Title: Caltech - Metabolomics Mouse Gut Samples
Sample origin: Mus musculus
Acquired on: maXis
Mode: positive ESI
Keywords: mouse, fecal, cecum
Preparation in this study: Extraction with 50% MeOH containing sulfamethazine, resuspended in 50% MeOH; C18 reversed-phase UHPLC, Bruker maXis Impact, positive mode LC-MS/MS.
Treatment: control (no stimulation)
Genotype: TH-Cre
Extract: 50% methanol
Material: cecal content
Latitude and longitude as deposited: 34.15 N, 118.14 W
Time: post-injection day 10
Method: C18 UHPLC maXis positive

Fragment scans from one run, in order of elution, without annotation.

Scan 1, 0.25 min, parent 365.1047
  84.045 | 93
  84.081 | 140
  112.049 | 77
  130.049 | 85
  150.093 | 78
  152.056 | 91
  186.113 | 78
  203.050 | 123
  244.082 | 84
  365.104 | 999

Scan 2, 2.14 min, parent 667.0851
  540.008 | 103
  622.029 | 999
  623.034 | 122

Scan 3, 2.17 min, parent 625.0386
  477.990 | 39
  540.006 | 112
  558.018 | 35
  622.029 | 999
  623.031 | 187

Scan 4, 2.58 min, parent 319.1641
  119.059 | 156
  219.112 | 793
  220.112 | 86
  248.020 | 50
  319.165 | 999

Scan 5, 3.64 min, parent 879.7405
  126.055 | 127
  138.054 | 95
  168.066 | 94
  204.086 | 102
  235.110 | 52
  245.111 | 999
  388.213 | 56
  419.246 | 59
  470.222 | 63

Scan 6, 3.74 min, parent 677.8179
  136.074 | 999
  175.117 | 147
  199.176 | 104
  203.065 | 133
  223.109 | 98
  231.059 | 122
  394.127 | 128
  401.285 | 169
  532.333 | 105
  645.412 | 144

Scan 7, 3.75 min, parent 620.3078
  331.953 | 85
  393.971 | 233
  413.975 | 171
  415.974 | 133
  455.987 | 206
  475.994 | 276
  477.989 | 409
  540.005 | 999
  541.013 | 119
  558.017 | 309

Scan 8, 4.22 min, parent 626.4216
  478.995 | 42
  541.005 | 119
  559.022 | 35
  623.032 | 999
  624.031 | 279

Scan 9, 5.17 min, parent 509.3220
  509.288 | 999

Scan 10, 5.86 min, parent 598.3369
  162.054 | 999
  163.055 | 69
  190.048 | 500
  191.049 | 64
  208.058 | 804
  209.062 | 60
  227.146 | 73
  355.263 | 416
  356.264 | 115
  357.267 | 56

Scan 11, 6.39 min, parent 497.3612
  135.118 | 79
  149.132 | 65
  155.014 | 53
  163.146 | 65
  175.147 | 54
  184.073 | 208
  313.273 | 215
  421.344 | 56
  495.310 | 999
  497.360 | 637

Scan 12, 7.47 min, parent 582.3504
  523.326 | 57
  541.320 | 207
  542.320 | 104
  543.315 | 44
  559.331 | 999
  560.337 | 437
  561.337 | 117
  577.341 | 301
  578.329 | 100

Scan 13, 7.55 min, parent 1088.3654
  467.349 | 728
  468.355 | 166
  469.353 | 40
  644.011 | 999
  645.009 | 173

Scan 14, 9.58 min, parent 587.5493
  184.888 | 43
  587.546 | 999

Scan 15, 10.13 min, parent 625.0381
  477.988 | 47
  540.006 | 119
  558.017 | 34
  622.029 | 999
  623.033 | 200

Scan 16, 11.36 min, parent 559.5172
  559.391 | 19
  559.435 | 18
  559.516 | 999

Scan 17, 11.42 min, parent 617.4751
  331.964 | 30
  476.004 | 92
  477.989 | 69
  540.008 | 212
  558.014 | 60
  559.517 | 999
  560.520 | 373
  615.584 | 87

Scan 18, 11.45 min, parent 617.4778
  393.975 | 94
  455.981 | 74
  476.000 | 155
  477.985 | 107
  540.001 | 395
  558.015 | 153
  559.518 | 999
  560.522 | 350
  561.523 | 93
  615.579 | 76
